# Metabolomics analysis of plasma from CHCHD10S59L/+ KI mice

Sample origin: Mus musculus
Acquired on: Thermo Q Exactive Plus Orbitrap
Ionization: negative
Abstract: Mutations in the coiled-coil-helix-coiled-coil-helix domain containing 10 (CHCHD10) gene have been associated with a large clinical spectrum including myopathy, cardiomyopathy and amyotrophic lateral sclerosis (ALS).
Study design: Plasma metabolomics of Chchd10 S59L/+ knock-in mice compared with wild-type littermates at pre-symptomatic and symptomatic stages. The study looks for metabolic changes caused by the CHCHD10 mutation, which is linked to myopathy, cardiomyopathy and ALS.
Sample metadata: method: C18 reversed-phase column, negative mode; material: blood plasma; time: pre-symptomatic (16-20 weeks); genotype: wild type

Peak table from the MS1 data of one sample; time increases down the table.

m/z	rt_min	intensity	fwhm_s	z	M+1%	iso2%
179.019	1.09	2.5e5	8	-	-	-
180.842	1.09	2.5e5	3	-	-	-
178.843	1.09	2.4e5	5	-	-	-
175.072	1.10	4.2e5	4	-	-	-
642.095	1.10	2.5e5	3	-	-	-
521.103	1.10	6.5e5	5	-	-	-
140.985	1.11	1.1e6	8	-	-	-
86.022	1.11	2.9e5	5	-	-	-
134.934	1.11	2.0e5	4	-	-	-
443.921	1.11	4.5e5	9	-	-	-
177.040	1.11	2.6e5	6	-	-	-
333.004	1.11	2.6e5	6	-	-	-
586.182	1.11	3.4e5	3	-	-	-
113.023	1.12	2.0e5	5	-	-	-
291.215	1.12	1.4e6	4	-	-	-
691.003	1.12	3.3e5	5	-	-	-
740.290	1.12	2.8e5	4	-	-	-
116.920	1.13	1.4e6	11	-	-	-
634.091	1.13	1.3e6	20	-	-	-
229.048	1.13	9.4e5	4	-	-	-
209.030	1.13	6.9e5	9	-	-	-
632.092	1.13	3.4e5	5	-	-	-
418.963	1.13	3.3e5	5	-	-	-
607.134	1.13	3.1e5	6	-	-	-
687.003	1.13	5.5e5	8	-	-	-
290.944	1.13	2.5e5	6	-	-	-
291.475	1.13	2.4e5	4	-	-	-
690.001	1.14	1.1e6	8	-	-	-
184.985	1.14	9.0e5	10	-	-	-
674.042	1.14	5.2e5	10	-	-	-
659.072	1.14	5.0e5	7	-	-	-
94.980	1.14	4.8e5	6	-	-	-
153.005	1.14	2.7e5	3	-	-	-
113.925	1.14	6.3e5	13	-	-	-
103.919	1.15	1.2e6	13	-	-	-
165.040	1.15	8.8e5	10	-	-	-
226.976	1.15	4.6e5	4	-	-	-
231.045	1.15	3.4e5	5	-	-	-
430.078	1.16	3.1e5	3	-	-	-
88.039	1.16	6.6e5	5	-	-	-
